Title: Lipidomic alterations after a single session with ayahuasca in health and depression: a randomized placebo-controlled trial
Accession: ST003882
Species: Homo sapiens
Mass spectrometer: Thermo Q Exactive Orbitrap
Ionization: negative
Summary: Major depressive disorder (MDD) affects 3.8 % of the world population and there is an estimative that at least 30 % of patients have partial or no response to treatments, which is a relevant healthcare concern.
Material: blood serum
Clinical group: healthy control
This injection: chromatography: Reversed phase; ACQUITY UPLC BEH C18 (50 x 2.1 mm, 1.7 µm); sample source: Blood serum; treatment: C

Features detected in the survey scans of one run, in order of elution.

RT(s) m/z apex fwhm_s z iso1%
49 221.082 1.1e5 6 - -
49 343.176 9.0e4 9 - -
49 236.953 8.9e4 5 - -
50 186.114 4.3e5 5 - -
50 185.043 3.7e5 5 - -
50 282.948 2.4e5 4 - -
50 330.956 2.4e5 4 - -
50 137.036 1.8e5 6 - -
50 225.113 1.0e5 11 - -
50 142.910 9.8e4 13 - -
50 128.005 8.8e4 41 - -
51 121.944 5.3e5 6 - -
51 131.071 3.0e5 7 - -
51 117.056 3.0e5 7 - -
51 149.061 2.6e5 6 - -
51 159.103 2.4e5 6 - -
51 213.026 2.1e5 43 - -
51 141.061 1.9e5 8 - -
51 140.913 1.6e5 7 - -
51 285.207 8.8e4 6 - -
51 227.053 8.6e4 5 - -
51 146.046 4.9e5 6 - -
51 145.087 1.2e5 12 - -
51 168.029 1.1e5 12 - -
51 291.160 8.8e4 8 - -
52 141.011 4.5e5 11 - -
52 209.969 3.0e5 6 - -
52 140.972 2.3e5 6 - -
52 311.223 1.8e5 7 - -
52 173.118 1.3e5 12 - -
52 365.197 1.2e5 11 - -
52 274.105 1.2e5 4 - -
52 188.018 1.1e5 4 - -
52 228.160 9.1e4 4 - -
52 190.895 9.1e4 4 - -
52 172.106 8.6e4 7 - -
53 311.140 4.8e5 5 - -
53 306.027 1.9e5 18 - -
53 185.130 1.4e5 4 - -
53 163.076 9.0e4 12 - -
53 146.983 4.2e5 4 - -
53 329.176 3.4e5 5 1 25
53 201.038 2.3e5 4 - -
53 148.970 2.2e5 6 - -
53 209.004 2.1e5 21 - -
53 141.062 2.1e5 10 - -
53 197.963 1.5e5 7 - -
53 146.960 1.2e5 7 - -
53 347.186 1.2e5 7 - -
53 148.980 1.1e5 4 - -
53 146.961 1.1e5 3 - -
53 500.916 1.1e5 19 - -
53 469.029 1.1e5 22 - -
53 388.030 1.1e5 10 - -
53 324.179 1.0e5 4 - -
54 262.990 2.7e5 6 - -
54 378.153 1.6e5 4 - -
54 340.967 1.5e5 6 - -
54 378.192 1.4e5 5 - -
54 329.233 1.3e5 6 - -
54 147.963 1.3e5 6 - -
54 230.028 1.2e5 4 - -
54 345.171 1.1e5 7 - -
54 243.171 1.0e5 4 - -
54 247.014 9.3e4 4 - -
54 263.012 9.0e4 5 - -
55 511.273 3.6e5 4 - -
55 449.150 2.7e5 6 1 41
55 349.202 2.6e5 8 1 26
55 380.208 2.5e5 6 1 26
55 140.972 2.3e5 14 - -
55 215.129 2.0e5 7 - -
55 195.139 1.9e5 5 - -
55 309.171 1.8e5 7 - -
55 187.134 1.4e5 12 - -
55 253.031 1.2e5 6 - -
55 141.007 1.1e5 7 - -
55 165.092 1.1e5 5 - -
55 178.095 9.9e4 28 - -
55 283.192 8.3e4 13 - -
56 221.155 4.2e5 4 - -
56 447.134 4.2e5 4 1 27
56 151.026 3.4e5 4 - -
56 331.191 3.3e5 5 - -
56 498.930 2.0e5 6 - -
56 277.145 1.9e5 4 - -
56 220.147 1.7e5 4 - -
56 400.146 1.6e5 6 - -
56 125.900 1.3e5 8 - -
56 357.192 8.8e4 7 - -
56 283.029 8.3e4 8 - -
56 335.223 2.4e5 7 - -
56 351.218 2.3e5 7 - -
56 473.239 1.8e5 4 - -
56 340.125 1.5e5 4 - -
56 227.165 1.4e5 10 - -
56 362.197 1.4e5 10 - -
56 209.067 1.2e5 21 - -
56 378.059 8.9e4 31 - -
57 131.035 3.3e5 5 - -
